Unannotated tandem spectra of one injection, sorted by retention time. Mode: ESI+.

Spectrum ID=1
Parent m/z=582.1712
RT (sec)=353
  [372.9926,1447]
  [374.9886,2169]
  [386.9677,7837]
  [387.9670,1617]
  [388.9662,10000]
  [400.9823,1858]
  [416.9989,1880]
  [461.0157,1365]
  [521.9243,1334]
  [582.1686,3132]

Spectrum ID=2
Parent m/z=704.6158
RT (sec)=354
  [125.0002,460]
  [184.0731,10000]
  [185.0761,2837]
  [686.5665,686]
  [702.3325,329]

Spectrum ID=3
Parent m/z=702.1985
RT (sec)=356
  [184.0713,1046]
  [446.9312,1969]
  [460.9509,3789]
  [506.9691,2262]
  [520.9565,2876]
  [523.0018,1744]
  [536.9809,1277]
  [580.9534,2617]
  [594.9257,834]
  [702.1958,10000]

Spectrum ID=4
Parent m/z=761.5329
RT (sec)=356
  [184.0738,5353]
  [185.0743,674]
  [447.9744,766]
  [524.2990,343]
  [620.5042,791]
  [703.5717,10000]
  [732.0040,334]

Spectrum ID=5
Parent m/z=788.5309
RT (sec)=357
  [184.0727,10000]
  [599.5009,623]
  [603.5331,1565]
  [605.5125,394]
  [647.5023,5186]
  [729.4924,664]
  [730.5601,408]
  [770.6095,419]
  [780.5529,1814]
  [788.5214,6337]

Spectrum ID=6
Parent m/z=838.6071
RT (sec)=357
  [184.0735,1307]
  [780.5533,10000]
  [838.6060,2086]

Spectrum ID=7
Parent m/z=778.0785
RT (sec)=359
  [146.9811,641]
  [184.0732,1091]
  [573.4868,1546]
  [595.4669,8197]
  [637.5164,1010]
  [719.4623,10000]
  [726.5580,567]
  [756.5490,423]
  [776.0576,471]

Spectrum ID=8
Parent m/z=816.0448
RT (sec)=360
  [184.0736,2328]
  [621.4819,1188]
  [645.4844,2083]
  [757.5556,4224]
  [758.5570,3562]
  [769.4777,2249]
  [802.5355,3147]
  [803.5381,3044]
  [804.5507,10000]
  [816.0471,2827]

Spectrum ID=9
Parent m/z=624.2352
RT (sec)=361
  [386.9684,10000]
  [388.9856,690]
  [402.9630,1799]
  [431.0305,1080]
  [449.0411,391]
  [491.0901,1076]
  [624.2351,2048]

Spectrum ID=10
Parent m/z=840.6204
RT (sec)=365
  [184.0730,1373]
  [782.5693,10000]

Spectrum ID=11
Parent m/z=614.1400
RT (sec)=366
  [312.9862,1820]
  [372.9546,556]
  [386.9695,7646]
  [432.9187,2179]
  [446.9531,10000]
  [460.9524,3557]
  [492.9954,4800]
  [495.0048,536]
  [506.9702,850]
  [614.1403,9966]

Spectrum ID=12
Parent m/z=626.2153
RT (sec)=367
  [207.0325,1240]
  [223.0643,2527]
  [266.9995,2905]
  [281.0517,3877]
  [341.0186,3169]
  [355.0703,10000]
  [371.1017,9380]
  [429.0885,2627]
  [445.1202,3940]
  [626.2137,6367]

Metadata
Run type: pooled QC
Study: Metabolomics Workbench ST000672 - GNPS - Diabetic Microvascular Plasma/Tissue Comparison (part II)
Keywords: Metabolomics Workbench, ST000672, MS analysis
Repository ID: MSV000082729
